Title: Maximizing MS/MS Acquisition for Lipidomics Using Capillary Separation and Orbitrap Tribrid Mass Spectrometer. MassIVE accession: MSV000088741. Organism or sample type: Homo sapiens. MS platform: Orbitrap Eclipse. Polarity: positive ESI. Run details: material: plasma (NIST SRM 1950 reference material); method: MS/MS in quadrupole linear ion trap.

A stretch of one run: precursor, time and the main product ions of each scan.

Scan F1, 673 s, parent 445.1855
73.0501 | 21
91.0731 | 23
133.0480 | 17
148.9771 | 22
167.0441 | 18
185.0740 | 11
203.1501 | 46
204.1320 | 32
341.0250 | 16
358.9641 | 100

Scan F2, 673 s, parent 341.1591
54.9870 | 6
73.0480 | 60
81.0350 | 5
90.9951 | 55
98.9830 | 52
133.0410 | 20
165.0820 | 10
177.0840 | 100
209.0190 | 5
324.9970 | 23

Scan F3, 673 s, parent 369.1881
72.9891 | 7
91.0320 | 6
123.0980 | 5
149.0081 | 91
167.0031 | 84
224.9850 | 7
226.1690 | 5
281.0280 | 23
298.9730 | 100
326.9850 | 38

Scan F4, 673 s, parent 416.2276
111.0080 | 3
119.0461 | 100
120.0451 | 57
123.0780 | 5
129.1440 | 3
133.0350 | 3
135.0000 | 4
202.1051 | 5
216.1460 | 9
345.7180 | 2

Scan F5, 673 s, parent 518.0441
61.9860 | 100
123.1281 | 16
184.1901 | 7
202.0490 | 15
225.1580 | 17
228.0760 | 7
238.9950 | 7
239.9701 | 8
450.8160 | 8
482.0060 | 6

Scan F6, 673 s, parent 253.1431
57.0470 | 48
81.0291 | 28
95.0690 | 40
98.9751 | 99
108.9930 | 37
123.0161 | 28
141.0401 | 63
179.0141 | 81
197.1290 | 100
228.8970 | 35

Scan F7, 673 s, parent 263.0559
81.0160 | 20
95.0301 | 13
123.1150 | 15
147.0710 | 14
163.0190 | 15
164.0130 | 37
164.9361 | 43
203.1000 | 13
221.1300 | 100
245.1170 | 20

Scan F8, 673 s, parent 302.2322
56.9810 | 12
66.9980 | 12
85.0260 | 12
95.1320 | 10
98.9481 | 100
102.0970 | 37
112.9980 | 12
123.0981 | 20
202.1180 | 18
213.0271 | 15

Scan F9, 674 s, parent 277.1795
57.0270 | 85
81.0250 | 63
97.0610 | 38
101.0840 | 40
123.0520 | 61
165.0270 | 50
204.1290 | 57
218.9840 | 45
221.9990 | 50
236.1800 | 100

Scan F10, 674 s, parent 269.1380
56.9271 | 61
88.0430 | 36
109.0670 | 28
130.1121 | 27
142.0401 | 56
158.9150 | 100
169.0500 | 30
197.1190 | 35
215.0860 | 33
253.1741 | 23

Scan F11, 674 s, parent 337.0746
83.0520 | 100
87.1000 | 9
123.0791 | 7
141.1570 | 10
150.9460 | 15
158.9580 | 10
162.9120 | 15
174.9500 | 16
227.2070 | 13
291.1801 | 6

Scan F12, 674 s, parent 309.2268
56.9550 | 12
73.0260 | 20
83.0280 | 8
90.9781 | 23
123.0100 | 8
147.0180 | 8
221.0811 | 99
224.9931 | 48
237.1440 | 6
238.9971 | 100

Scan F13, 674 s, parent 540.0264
268.8770 | 56
282.1260 | 75
298.7910 | 62
301.0480 | 100
302.0640 | 99
356.2061 | 71
419.3560 | 63
454.2450 | 60
487.5700 | 71
510.2811 | 68

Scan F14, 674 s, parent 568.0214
184.0520 | 60
202.0700 | 41
285.2030 | 53
326.1610 | 40
327.7511 | 42
367.2360 | 43
412.0600 | 64
486.3981 | 46
526.5520 | 100
533.1500 | 90

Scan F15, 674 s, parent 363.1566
81.0170 | 33
84.0971 | 22
102.0960 | 44
123.1120 | 78
143.0310 | 63
148.9711 | 42
184.1201 | 34
202.1060 | 100
216.1080 | 38
285.1600 | 22

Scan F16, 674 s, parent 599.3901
101.9950 | 35
123.1290 | 23
184.1300 | 74
216.1380 | 63
298.1920 | 100
335.6781 | 13
385.1940 | 31
459.4160 | 17
465.1991 | 13
499.2370 | 36

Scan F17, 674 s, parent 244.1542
55.0181 | 86
72.9530 | 19
83.0790 | 100
84.9831 | 19
97.1111 | 9
111.9980 | 12
159.9020 | 33
180.1240 | 12
216.0130 | 17
226.1690 | 21

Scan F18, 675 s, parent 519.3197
102.0450 | 90
123.1220 | 67
184.0950 | 53
202.1450 | 68
216.1741 | 96
285.2150 | 28
384.7771 | 27
450.2550 | 100
453.1540 | 40
483.5740 | 27

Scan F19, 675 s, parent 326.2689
57.0271 | 73
58.8911 | 100
70.9930 | 22
94.9650 | 25
117.0260 | 36
121.0161 | 59
152.0780 | 27
164.9120 | 24
183.0720 | 44
194.2170 | 24

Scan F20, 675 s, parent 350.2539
99.0320 | 14
123.0810 | 17
133.0140 | 26
143.0870 | 47
159.0000 | 19
171.0530 | 100
202.0341 | 54
209.1980 | 29
216.1210 | 19
250.1281 | 16

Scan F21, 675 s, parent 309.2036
56.9701 | 15
58.9250 | 100
81.0960 | 6
84.0330 | 10
109.1470 | 7
120.9751 | 8
122.9940 | 50
202.0600 | 9
249.1050 | 8
291.0370 | 7

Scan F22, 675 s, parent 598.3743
102.0280 | 9
119.1430 | 19
123.0881 | 10
184.0550 | 11
202.0190 | 7
364.1880 | 10
448.0480 | 6
498.2450 | 13
564.8490 | 7
598.3790 | 100

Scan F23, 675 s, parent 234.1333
54.9640 | 17
83.0260 | 10
89.0010 | 9
111.0350 | 56
129.0230 | 10
154.9570 | 79
172.9590 | 75
199.1701 | 9
216.0851 | 9
217.0611 | 100

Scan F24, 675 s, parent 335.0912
56.9891 | 12
85.0830 | 18
102.0270 | 12
121.0540 | 100
123.1021 | 22
149.0110 | 46
202.9260 | 12
241.0690 | 72
285.1481 | 11
317.3110 | 20

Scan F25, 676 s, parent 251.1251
56.9451 | 15
58.8890 | 100
95.0240 | 15
99.0170 | 36
120.0790 | 8
123.0130 | 6
148.9910 | 33
153.0280 | 9
191.0441 | 5
233.1470 | 13

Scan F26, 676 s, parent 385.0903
90.9901 | 17
99.0321 | 31
102.0751 | 20
148.9810 | 16
221.1940 | 36
225.0240 | 100
239.0401 | 40
243.9360 | 15
295.0260 | 16
298.9750 | 21

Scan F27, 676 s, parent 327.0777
81.0500 | 13
98.9770 | 47
123.0820 | 34
143.0661 | 13
149.1380 | 16
202.2130 | 16
221.1110 | 70
224.9791 | 32
233.9440 | 20
239.0591 | 100

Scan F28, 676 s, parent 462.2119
72.9930 | 6
91.0350 | 15
133.1330 | 5
148.9950 | 9
167.0070 | 10
223.1270 | 3
224.9790 | 5
341.0050 | 10
358.9330 | 100
429.0681 | 30

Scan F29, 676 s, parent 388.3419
56.9940 | 16
70.9710 | 22
101.0540 | 27
111.0680 | 70
123.0940 | 32
128.8900 | 100
143.0380 | 14
147.0961 | 63
202.1080 | 33
284.6910 | 36

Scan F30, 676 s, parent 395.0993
56.9290 | 11
87.0280 | 10
121.1241 | 18
123.1620 | 14
165.0070 | 57
189.1440 | 9
202.1571 | 23
231.0260 | 100
237.2651 | 9
251.1071 | 12

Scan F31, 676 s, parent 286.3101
68.9221 | 3
84.0230 | 4
86.1210 | 4
112.0220 | 6
135.0430 | 15
143.0571 | 3
170.9950 | 3
172.9460 | 3
201.0721 | 100

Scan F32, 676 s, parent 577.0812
103.9790 | 100
119.1381 | 18
123.0990 | 36
133.1230 | 16
148.8940 | 15
202.0961 | 22
355.0560 | 16
376.1230 | 21
426.1600 | 18
476.7941 | 24

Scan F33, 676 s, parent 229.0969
54.9280 | 20
69.0881 | 27
81.0230 | 12
83.0130 | 13
95.0201 | 19
100.0561 | 100
108.0220 | 24
109.1390 | 12
115.1310 | 15
229.0941 | 72

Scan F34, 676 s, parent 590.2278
87.9040 | 11
119.0331 | 12
123.1230 | 8
142.0780 | 100
143.0750 | 40
221.0721 | 13
224.9710 | 10
239.1081 | 8
253.0620 | 8
573.2081 | 9

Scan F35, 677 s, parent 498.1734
123.1280 | 5
202.0540 | 3
284.2190 | 3
284.7740 | 6
334.8090 | 5
412.1940 | 3
422.0790 | 8
423.2101 | 14
451.1970 | 20
452.1761 | 100

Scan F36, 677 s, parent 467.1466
123.0430 | 13
337.0020 | 6
338.1570 | 5
393.0400 | 19
393.3881 | 12
394.1180 | 100
411.1220 | 7
449.1951 | 7
450.0520 | 11
450.4771 | 7

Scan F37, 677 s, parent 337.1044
83.0090 | 65
86.9901 | 9
123.0750 | 6
149.0061 | 5
150.9331 | 6
159.0600 | 6
162.9330 | 9
175.0380 | 10
227.0460 | 10
337.1010 | 100

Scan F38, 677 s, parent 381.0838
95.0220 | 4
124.0590 | 5
132.9420 | 6
136.1160 | 4
164.9780 | 45
188.9821 | 10
217.0150 | 100
233.2710 | 6
321.0161 | 7
363.1520 | 25

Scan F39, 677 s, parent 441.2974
99.0050 | 100
102.0660 | 5
119.1320 | 5
123.0650 | 7
237.0990 | 3
284.8571 | 3
315.2470 | 2
345.7260 | 3
352.0851 | 36
441.3030 | 63

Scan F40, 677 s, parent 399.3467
56.9620 | 84
71.0240 | 100
85.0990 | 68
86.0500 | 55
100.9900 | 53
102.0720 | 53
110.9840 | 62
161.1000 | 75
199.0510 | 83
259.0950 | 60

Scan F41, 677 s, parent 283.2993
54.9481 | 10
88.0810 | 35
142.0851 | 100

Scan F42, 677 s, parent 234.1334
56.9370 | 100
109.1420 | 8
121.0690 | 5
123.0360 | 8
133.0920 | 4
147.0320 | 5
175.0511 | 6
179.0621 | 98
207.0661 | 6
216.9380 | 5

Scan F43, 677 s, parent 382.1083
80.9111 | 73
123.0820 | 64
138.0351 | 38
165.0490 | 52
201.9880 | 75
217.0430 | 76
217.9970 | 70
241.0690 | 92
301.1210 | 37
364.1550 | 100

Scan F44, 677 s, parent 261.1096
56.9501 | 61
106.9760 | 59
121.1450 | 100
149.0640 | 94
158.9910 | 77
160.0500 | 92
161.0391 | 66
201.0670 | 70
219.0750 | 81
243.0320 | 83

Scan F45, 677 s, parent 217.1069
77.0630 | 14
95.0461 | 100
105.0561 | 16
140.9350 | 32

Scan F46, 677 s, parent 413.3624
71.0510 | 14
100.9340 | 10
111.0240 | 18
119.1020 | 30
123.1190 | 16
128.9821 | 11
133.0430 | 100
135.0040 | 12
281.1951 | 11
301.1570 | 30

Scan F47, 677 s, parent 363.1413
80.9560 | 40
84.0260 | 28
102.1180 | 39
123.1001 | 85
143.0930 | 48
149.0110 | 39
184.0240 | 38
202.1301 | 100
216.0690 | 36
284.7780 | 33

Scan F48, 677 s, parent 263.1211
95.1220 | 19
123.0590 | 14
133.0730 | 19
146.9961 | 14
162.9160 | 25
164.0060 | 32
164.9510 | 48
203.1140 | 21
221.0570 | 100
244.9510 | 14

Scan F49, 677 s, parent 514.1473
100.0660 | 100
119.0461 | 33
123.1181 | 24
184.1730 | 14
202.1361 | 14
216.0741 | 25
246.1711 | 10
406.8490 | 17
407.3060 | 14
468.1910 | 68

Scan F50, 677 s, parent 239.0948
56.9930 | 42
68.9031 | 33
72.9880 | 56
82.9360 | 39
89.0761 | 33
106.1271 | 39
111.1361 | 35
112.0230 | 33
130.1240 | 76
222.0360 | 100

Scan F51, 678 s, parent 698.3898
102.0480 | 18
148.9650 | 21
166.9411 | 29
221.0211 | 62
225.0770 | 76
239.0441 | 100
295.1070 | 59
298.9930 | 74
369.0690 | 45
498.2840 | 17

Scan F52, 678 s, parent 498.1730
80.9270 | 6
123.0230 | 16
130.1071 | 6
142.9480 | 6
202.0750 | 18
216.0771 | 9
285.2260 | 14
424.0521 | 14
452.1811 | 31
453.2161 | 100

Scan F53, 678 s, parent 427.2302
56.9691 | 9
81.0800 | 4
97.1180 | 3
121.0960 | 13
133.0560 | 6
139.1230 | 28
149.0791 | 3
185.0750 | 27
203.1001 | 100
427.2310 | 7

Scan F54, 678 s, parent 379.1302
83.0300 | 59
85.0780 | 98
121.1521 | 49
123.1200 | 95
202.0511 | 90
232.1380 | 100
250.0180 | 71
319.1041 | 72
361.0650 | 49
361.3860 | 58

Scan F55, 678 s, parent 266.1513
56.8901 | 97
58.9620 | 75
80.9570 | 39
121.0140 | 53
160.9710 | 59
206.0311 | 48
220.0031 | 33
223.9541 | 100
238.1171 | 61
248.0941 | 54

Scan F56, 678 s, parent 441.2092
99.0510 | 100
119.0930 | 18
120.9930 | 10
123.0790 | 23
133.0030 | 7
181.2280 | 6
203.0310 | 7
352.0750 | 46
395.1430 | 7
423.3270 | 16

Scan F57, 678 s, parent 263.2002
56.9540 | 13
107.0370 | 11
109.0671 | 17
123.0690 | 22
133.1381 | 13
162.8210 | 12
163.9950 | 35
164.9690 | 46
221.1371 | 100
245.1560 | 22

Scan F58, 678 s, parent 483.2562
81.0490 | 51
102.0191 | 67
123.0431 | 85
184.0110 | 45
202.0090 | 65
216.0650 | 58
334.7151 | 46
391.6880 | 55
437.2340 | 39
465.2161 | 100

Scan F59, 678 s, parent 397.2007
119.0940 | 100
121.0590 | 35
123.0131 | 10
133.0260 | 23
199.1490 | 26
207.0740 | 10
233.0451 | 13
265.1410 | 10
351.0481 | 12
379.0520 | 14

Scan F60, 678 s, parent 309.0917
56.9710 | 18
58.8890 | 100
95.0790 | 7
102.1370 | 8
117.0630 | 11
121.0331 | 9
122.9980 | 46
245.1120 | 7
249.1320 | 9
291.1331 | 14

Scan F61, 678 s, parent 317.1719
84.9261 | 65
85.9930 | 35
102.0570 | 49
120.9600 | 52
159.0380 | 44
176.0941 | 30
216.0750 | 100
216.9400 | 57
217.2731 | 70
299.1740 | 34

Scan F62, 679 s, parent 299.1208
56.9020 | 31
81.0891 | 17
86.0361 | 100
102.0750 | 20
123.1620 | 49
143.0040 | 23
193.1061 | 16
202.0530 | 21
216.1280 | 22
282.0670 | 59

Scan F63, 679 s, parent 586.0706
68.9400 | 8
111.9830 | 19
130.0240 | 100
184.1091 | 8
284.9460 | 14
372.2220 | 11
421.3360 | 7
445.2080 | 9
464.2491 | 7
551.0610 | 8

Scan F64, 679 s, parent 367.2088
84.0361 | 4
84.9630 | 9
123.0730 | 4
145.0190 | 3
177.1631 | 5
203.0441 | 100
226.0430 | 27
244.0210 | 36
307.1541 | 10
349.2470 | 7

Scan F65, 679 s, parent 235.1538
57.0020 | 89
95.1010 | 6
101.0840 | 5
109.1460 | 6
123.0840 | 9
133.1691 | 4
161.0010 | 4
174.9930 | 5
179.1250 | 100
217.1660 | 8

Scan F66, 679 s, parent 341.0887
54.9001 | 11
73.0041 | 69
91.0011 | 66
99.0571 | 58
133.0920 | 25
161.1220 | 5
165.0210 | 8
177.0381 | 100
323.0580 | 5
324.9250 | 26

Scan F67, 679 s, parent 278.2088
56.9361 | 35
58.0031 | 22
59.9801 | 100
133.0600 | 21
172.1450 | 31
204.0890 | 22
218.1640 | 23
219.2611 | 19
236.0811 | 63
249.8041 | 24

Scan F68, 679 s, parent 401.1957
57.0010 | 7
95.0921 | 6
102.0561 | 8
105.0571 | 70
119.1060 | 100
121.1330 | 8
123.0880 | 18
132.9620 | 7
135.1361 | 6
299.0811 | 6

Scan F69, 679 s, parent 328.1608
56.9201 | 11
85.0780 | 13
98.9130 | 26
123.1290 | 11
143.1460 | 16
202.0591 | 20
221.0190 | 76
225.0720 | 29
239.0450 | 72
328.1641 | 100

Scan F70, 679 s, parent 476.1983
102.0540 | 39
123.1240 | 58
202.1550 | 100
284.1020 | 38
285.1291 | 24
298.0930 | 26
334.9370 | 26
372.0920 | 29
384.7850 | 23
412.4880 | 21

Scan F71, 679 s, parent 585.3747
102.0640 | 42
184.1410 | 69
202.0471 | 66
216.1590 | 75
284.0990 | 100
371.2330 | 60
385.2860 | 67
402.2471 | 21
485.2961 | 24
553.0851 | 21

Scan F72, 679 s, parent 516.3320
85.0690 | 10
88.1170 | 5
100.0950 | 5
102.0591 | 100
119.1430 | 34
122.9000 | 4
135.0450 | 9
284.6911 | 4
460.1551 | 4
470.1741 | 5

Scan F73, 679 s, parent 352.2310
54.9450 | 9
57.9590 | 4
81.0311 | 5
99.0400 | 100
102.0250 | 6
123.1120 | 17
128.9640 | 4
172.9480 | 5
202.1821 | 13
212.0230 | 15

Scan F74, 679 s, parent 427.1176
56.9501 | 9
71.0810 | 15
81.0210 | 4
121.0960 | 12
133.0670 | 7
139.1270 | 30
149.0750 | 3
167.1140 | 3
185.1110 | 24
203.1331 | 100

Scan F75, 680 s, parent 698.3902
148.9991 | 35
221.1260 | 65
225.0591 | 65
225.9610 | 39
239.0670 | 100
240.0570 | 48
295.0190 | 50
296.1610 | 48
299.0430 | 49
369.1381 | 37

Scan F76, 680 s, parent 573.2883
119.1371 | 77
164.9360 | 69
201.9080 | 70
237.0060 | 88
251.1881 | 84
325.9041 | 100
334.3950 | 80
501.6760 | 73
531.2081 | 81
555.2061 | 96

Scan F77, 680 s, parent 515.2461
83.0520 | 16
100.1321 | 100
119.0581 | 63
120.1070 | 14
122.9671 | 32
136.9371 | 27
200.1150 | 14
237.0880 | 17
469.0660 | 27
497.4481 | 17

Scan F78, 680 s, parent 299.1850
56.9740 | 8
69.0261 | 5
117.0341 | 14
133.1150 | 13
133.9991 | 8
135.1051 | 9
162.9431 | 7
165.0361 | 19
195.0730 | 8
281.1471 | 100

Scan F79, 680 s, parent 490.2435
74.1080 | 32
98.9850 | 100
102.0900 | 66
122.9511 | 33
133.0211 | 46
135.0150 | 41
146.9841 | 23
279.0860 | 20
349.1330 | 32
472.2621 | 25

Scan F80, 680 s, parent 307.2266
56.9740 | 13
59.0200 | 21
99.0281 | 18
121.0021 | 100
123.0880 | 12
148.9620 | 17
165.1460 | 15
213.0590 | 38
271.2180 | 14
289.1610 | 20

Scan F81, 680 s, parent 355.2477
56.9650 | 4
73.0021 | 60
85.0840 | 4
90.9690 | 58
165.0000 | 5
191.0631 | 6
249.2200 | 4
267.1710 | 6
268.9750 | 15
285.0060 | 100

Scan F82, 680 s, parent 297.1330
54.9520 | 8
81.0620 | 9
133.0181 | 63
134.0641 | 100
165.0211 | 6
166.0371 | 8
226.0261 | 7
227.0021 | 7
227.9370 | 7
280.1360 | 6

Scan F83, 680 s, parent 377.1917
55.9210 | 96
83.0360 | 42
84.0690 | 100
86.0970 | 45
122.0891 | 42
123.0900 | 87
125.0831 | 75
234.1841 | 42
335.1870 | 70
359.1350 | 46

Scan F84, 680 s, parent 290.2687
56.9820 | 12
99.0240 | 11
102.1160 | 11
122.0350 | 21
123.0340 | 11
148.0340 | 11
149.0501 | 17
167.0950 | 12
234.1840 | 9
242.2950 | 100

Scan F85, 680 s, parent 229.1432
54.9471 | 19
67.0510 | 11
69.0080 | 30
83.0691 | 13
88.0721 | 11
94.9880 | 20
100.0571 | 100
107.9970 | 23
114.0841 | 19
115.0780 | 12

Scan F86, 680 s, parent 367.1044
56.9831 | 8
58.9390 | 7
85.0360 | 8
123.1170 | 5
197.1150 | 5
203.0730 | 100
225.9480 | 13
244.0291 | 22
307.1880 | 14
326.1680 | 5

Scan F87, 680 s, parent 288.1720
56.9911 | 24
113.0701 | 9
147.0000 | 11
158.9890 | 70
164.8891 | 11
197.1390 | 9
203.0040 | 18
215.0780 | 100
271.2310 | 12
288.1750 | 63

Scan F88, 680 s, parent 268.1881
56.9710 | 35
68.9931 | 29
94.9990 | 30
109.1091 | 17
177.1530 | 30
194.1961 | 21
195.0241 | 22
222.1410 | 18
226.0801 | 15
250.1770 | 100

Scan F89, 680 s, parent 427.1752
56.9760 | 10
71.0540 | 15
81.0741 | 4
97.0630 | 3
121.0971 | 13
133.0870 | 6
139.0681 | 30
149.0291 | 2
185.0800 | 27
203.1561 | 100

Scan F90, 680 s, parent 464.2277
119.0460 | 17
133.0030 | 58
148.9610 | 16
151.0881 | 22
166.9301 | 15
343.0430 | 22
358.9450 | 16
359.9130 | 16
360.9450 | 100
431.1080 | 33

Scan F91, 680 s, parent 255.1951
57.0470 | 36
82.9390 | 14
91.0251 | 17
111.0871 | 14
135.1420 | 17
139.0511 | 24
149.0830 | 27
151.0520 | 36
167.1120 | 21
195.1230 | 100

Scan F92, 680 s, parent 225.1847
54.9380 | 100
56.9470 | 6
68.9631 | 6
79.0210 | 10
81.0930 | 31
95.0890 | 7
105.0390 | 38
147.0320 | 7
151.0640 | 4
197.0810 | 5

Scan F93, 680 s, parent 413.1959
85.0861 | 15
111.0360 | 17
119.0440 | 35
123.0820 | 21
128.9140 | 14
133.0750 | 100
135.0130 | 23
189.0160 | 18
203.0750 | 14
301.1000 | 22

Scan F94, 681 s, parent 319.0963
83.0910 | 10
99.0270 | 87
108.9991 | 25
121.0900 | 100
123.0781 | 12
143.0780 | 11
148.9591 | 11
225.0251 | 84
241.1921 | 14
301.1710 | 35

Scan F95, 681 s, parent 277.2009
57.0150 | 55
133.0150 | 26
157.0110 | 36
159.0700 | 29
161.0530 | 28
164.9991 | 38
171.1800 | 53
203.1550 | 22
221.0401 | 91
235.0950 | 100

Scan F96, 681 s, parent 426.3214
101.0421 | 30
102.1190 | 47
123.1250 | 44
202.1390 | 27
228.9460 | 100
271.0020 | 89
302.1470 | 31
326.2200 | 31
355.3120 | 39
385.2470 | 30

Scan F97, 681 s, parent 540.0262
123.0551 | 43
127.0331 | 100
133.0710 | 48
284.1120 | 69
327.1320 | 46
335.2350 | 52
384.6670 | 39
391.6780 | 34
414.2630 | 42
453.3960 | 37

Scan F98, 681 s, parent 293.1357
57.0480 | 13
81.0971 | 12
101.0650 | 100
102.1050 | 20
121.0440 | 14
123.0591 | 37
149.0531 | 19
201.9870 | 35
219.1421 | 11
233.0630 | 17

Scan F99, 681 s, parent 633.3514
124.1210 | 12
133.0321 | 13
202.1720 | 18
216.1180 | 100
284.7381 | 16
419.2640 | 26
426.4001 | 16
453.1560 | 18
485.2831 | 22
539.3190 | 16

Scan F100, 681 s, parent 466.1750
337.0850 | 17
393.1291 | 100
449.1480 | 15

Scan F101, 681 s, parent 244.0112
54.9161 | 89
72.9480 | 23
83.0660 | 100
84.9540 | 9
103.0431 | 8
111.9880 | 10
129.9671 | 6
159.9250 | 38
216.0280 | 18
226.1010 | 15

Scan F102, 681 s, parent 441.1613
99.0760 | 100
119.0120 | 16
120.8700 | 3
123.0051 | 8
184.0600 | 3
202.1530 | 4
253.1460 | 3
315.0640 | 4
352.0830 | 33
423.2310 | 6

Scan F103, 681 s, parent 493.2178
68.9080 | 10
117.9400 | 9
119.0780 | 81
133.0040 | 9
134.1260 | 8
135.1090 | 17
147.0040 | 16
202.0660 | 8
279.1171 | 11
493.2240 | 100

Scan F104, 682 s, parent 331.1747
91.0541 | 10
98.9240 | 100
108.0301 | 32
109.1060 | 10
121.0910 | 11
123.1470 | 14
149.0040 | 10
176.9461 | 9
271.2890 | 10
313.0781 | 8

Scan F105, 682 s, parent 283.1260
54.9051 | 10
56.9680 | 3
85.0390 | 2
88.0891 | 37
119.1050 | 4
142.0880 | 100

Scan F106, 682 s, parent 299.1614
56.9491 | 8
83.0600 | 6
111.0411 | 6
117.1590 | 10
133.0590 | 11
134.9890 | 9
164.9420 | 13
229.0461 | 5
281.1310 | 100
282.9960 | 9

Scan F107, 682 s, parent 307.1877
73.0130 | 19
99.0061 | 100
111.1001 | 8
113.0670 | 10
144.9950 | 11
164.0180 | 18
164.9490 | 12
196.9960 | 10
288.2231 | 18
289.0150 | 10

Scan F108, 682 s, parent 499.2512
123.1440 | 22
181.0020 | 7
201.9760 | 8
216.1001 | 10
239.0771 | 7
285.2400 | 14
385.0620 | 10
424.2440 | 11
452.1650 | 23
453.1110 | 100

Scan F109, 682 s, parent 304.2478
69.0151 | 45
81.0711 | 5
83.0530 | 7
91.1180 | 6
99.0130 | 17
111.1440 | 100
113.0421 | 74
181.9990 | 9
212.2700 | 8
287.0910 | 7

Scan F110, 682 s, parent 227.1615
54.9250 | 100
56.9511 | 5
69.0370 | 3
73.0011 | 18
83.0660 | 47
95.1280 | 4
109.1200 | 3
121.0800 | 4
123.0640 | 3
209.0400 | 6

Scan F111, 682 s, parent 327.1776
56.9710 | 6
95.0701 | 8
98.9771 | 100
153.0190 | 16
174.9410 | 16
215.0740 | 9
228.0280 | 6
229.1830 | 7
233.0001 | 26
250.9570 | 13

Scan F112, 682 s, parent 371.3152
72.9530 | 53
91.0200 | 100
100.9490 | 34
111.0390 | 34
123.1270 | 30
130.0020 | 27
285.0020 | 49
286.9791 | 88
355.1021 | 48
357.0800 | 48

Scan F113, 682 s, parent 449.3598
56.9601 | 4
83.0070 | 4
119.0191 | 4
133.0741 | 8
134.0140 | 3
135.0470 | 2
298.2540 | 2
337.0551 | 82
393.1460 | 100

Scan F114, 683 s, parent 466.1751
123.1590 | 6
180.9811 | 5
184.0750 | 4
336.9321 | 9
337.3380 | 4
338.0150 | 12
393.1120 | 38
394.0750 | 100
449.1680 | 6
450.1250 | 16

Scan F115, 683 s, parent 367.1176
57.0390 | 5
81.1031 | 5
123.0451 | 5
165.0390 | 5
202.1960 | 4
203.0271 | 100
226.0550 | 7
243.7920 | 7
244.1941 | 4
349.2350 | 11

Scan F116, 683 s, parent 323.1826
56.9740 | 55
98.9781 | 100
109.0580 | 58
121.0920 | 44
122.9680 | 69
151.1121 | 49
164.9611 | 45
212.9730 | 43
277.2220 | 48
305.0331 | 73

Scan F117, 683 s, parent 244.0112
54.9090 | 83
56.9250 | 45
83.0740 | 99
99.0540 | 49
133.1150 | 42
144.9940 | 84
161.0000 | 59
162.9650 | 100
217.0560 | 68
227.0810 | 81

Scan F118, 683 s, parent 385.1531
91.0460 | 28
149.0000 | 28
167.0520 | 29
223.0540 | 39
224.9850 | 73
225.9821 | 31
227.1140 | 100
239.0920 | 39
241.0681 | 54
298.9750 | 24
